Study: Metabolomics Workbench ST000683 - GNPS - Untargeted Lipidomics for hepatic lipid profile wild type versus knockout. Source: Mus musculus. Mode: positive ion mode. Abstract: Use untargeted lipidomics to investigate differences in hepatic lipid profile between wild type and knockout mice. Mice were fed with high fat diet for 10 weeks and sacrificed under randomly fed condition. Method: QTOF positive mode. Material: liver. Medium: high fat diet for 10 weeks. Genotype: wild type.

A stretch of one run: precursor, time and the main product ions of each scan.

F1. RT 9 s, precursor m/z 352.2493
strong (>30%): 74.097
medium (5-30%): 59.063 210.163 279.092 335.281
weak (<5%): 84.081 126.088 127.089 143.150 149.019 167.111 209.162 251.138 269.236 310.172 310.235 335.147 335.216

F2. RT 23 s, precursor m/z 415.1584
strong (>30%): 136.940 218.943 234.917 316.920
medium (5-30%): 332.893

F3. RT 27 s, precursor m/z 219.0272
strong (>30%): 136.940
medium (5-30%): 219.028
weak (<5%): 98.976 120.966

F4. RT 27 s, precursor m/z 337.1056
strong (>30%): 337.107
medium (5-30%): 136.940 138.938 236.914 238.915
weak (<5%): 59.061 96.923 112.898 140.939 176.876 239.068 254.044 254.086 255.131 277.060 292.879 301.206 319.217

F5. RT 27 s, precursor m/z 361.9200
strong (>30%): 165.966 263.944 361.918
medium (5-30%): 136.938 145.050 166.952 181.961 234.919 264.061 279.222 279.960 327.125 327.140 327.208 327.247 345.185 345.219 345.263

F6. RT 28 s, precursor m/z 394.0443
strong (>30%): 296.067
medium (5-30%): 104.108 136.941 236.994 294.927 295.126 295.935 394.048
weak (<5%): 114.895 222.996 294.877 295.882 296.123 296.146 296.921 359.179 359.224 359.243

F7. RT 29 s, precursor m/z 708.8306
strong (>30%): 425.137 453.175 512.878 610.851 649.173
medium (5-30%): 136.941 222.995 234.921 316.922 323.129 332.893 414.889 414.904 429.152 430.879 528.904 649.243 691.228

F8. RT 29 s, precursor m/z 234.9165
strong (>30%): 136.941
medium (5-30%): 234.918

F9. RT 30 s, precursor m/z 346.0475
strong (>30%): 346.047
medium (5-30%): 165.964 293.208 311.179 311.221 329.001
weak (<5%): 98.985 149.090 174.994 176.986 211.138 251.160 279.200 311.206 328.179 329.020 329.200 329.241

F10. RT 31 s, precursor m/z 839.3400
strong (>30%): 425.135 453.166
medium (5-30%): 839.341

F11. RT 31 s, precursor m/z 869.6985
strong (>30%): 454.170 455.169 869.697
medium (5-30%): 453.165 456.173

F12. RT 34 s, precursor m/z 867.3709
strong (>30%): 453.167
medium (5-30%): 454.881 867.370
weak (<5%): 451.729

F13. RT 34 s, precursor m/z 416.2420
strong (>30%): 119.086 120.089
medium (5-30%): 135.081 136.084
weak (<5%): 91.055 133.065 282.140

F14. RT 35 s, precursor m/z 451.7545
strong (>30%): 353.079 417.260 434.345 435.258
medium (5-30%): 354.075

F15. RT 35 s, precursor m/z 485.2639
strong (>30%): 485.263
medium (5-30%): 71.062
weak (<5%): 284.177 425.131 468.362

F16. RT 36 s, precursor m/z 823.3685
strong (>30%): 409.161 437.194 823.361
medium (5-30%): 453.167

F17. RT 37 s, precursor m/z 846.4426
strong (>30%): 415.211 432.238
medium (5-30%): 119.086 281.139 846.441
weak (<5%): 135.081 295.118 397.201

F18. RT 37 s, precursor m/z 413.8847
strong (>30%): 88.114 102.129 134.070 267.121 285.144 337.228 341.199 397.271 397.279
medium (5-30%): 119.080 119.089 133.067 135.079 323.179

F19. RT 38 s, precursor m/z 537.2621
strong (>30%): 415.212 453.167 455.168 475.151 537.259
medium (5-30%): 119.086 123.055 123.091
weak (<5%): 135.081 281.139 341.075 437.185 454.169

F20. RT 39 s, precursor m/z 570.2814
strong (>30%): 156.076 453.166 535.326 553.344 570.284
medium (5-30%): 110.073 156.042 156.114 156.141 273.185 347.222 365.233 517.308 552.296
weak (<5%): 155.119 227.129 383.234 439.202

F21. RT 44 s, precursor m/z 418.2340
strong (>30%): 119.086 120.090
medium (5-30%): 121.093 122.095 133.064 135.080 136.085 137.088
weak (<5%): 91.054 107.087 108.090 134.067 249.109 283.145 284.146 383.218 383.317 400.205

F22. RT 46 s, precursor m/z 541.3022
strong (>30%): 127.098 541.298
weak (<5%): 85.077 119.087 125.104 416.211 479.159 521.196

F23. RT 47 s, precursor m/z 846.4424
strong (>30%): 415.211 432.238
medium (5-30%): 119.086 281.139 846.441
weak (<5%): 135.081 295.118 397.201

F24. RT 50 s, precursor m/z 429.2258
strong (>30%): 119.085 429.230
medium (5-30%): 133.102 313.120 369.182
weak (<5%): 83.049 131.086 133.066 135.075 147.069 149.095 175.012 227.048 257.049 295.150 309.143 309.182 412.283

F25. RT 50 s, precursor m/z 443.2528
strong (>30%): 443.252
medium (5-30%): 59.062 119.085 147.116
weak (<5%): 88.113 91.064 101.110 120.088 147.128 283.079 301.138 322.994 323.220 323.232 360.222 399.172 407.314 426.260

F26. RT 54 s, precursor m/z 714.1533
strong (>30%): 654.131 714.151
medium (5-30%): 610.141 672.144
weak (<5%): 537.112 616.177

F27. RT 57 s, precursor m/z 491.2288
strong (>30%): 491.234
medium (5-30%): 59.063
weak (<5%): 195.114 356.140 371.025 377.327 431.181 431.212 431.250 449.143 456.223 456.328 473.376 474.260 474.289

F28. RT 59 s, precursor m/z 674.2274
strong (>30%): 614.181 616.175
medium (5-30%): 674.226
weak (<5%): 555.168

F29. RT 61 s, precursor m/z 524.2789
strong (>30%): 383.259 524.278
medium (5-30%): 395.104 451.167 507.240
weak (<5%): 184.078 268.227 331.127 348.288 352.268 377.085 507.213

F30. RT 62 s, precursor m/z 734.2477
strong (>30%): 616.180 674.227
medium (5-30%): 734.246
weak (<5%): 638.167
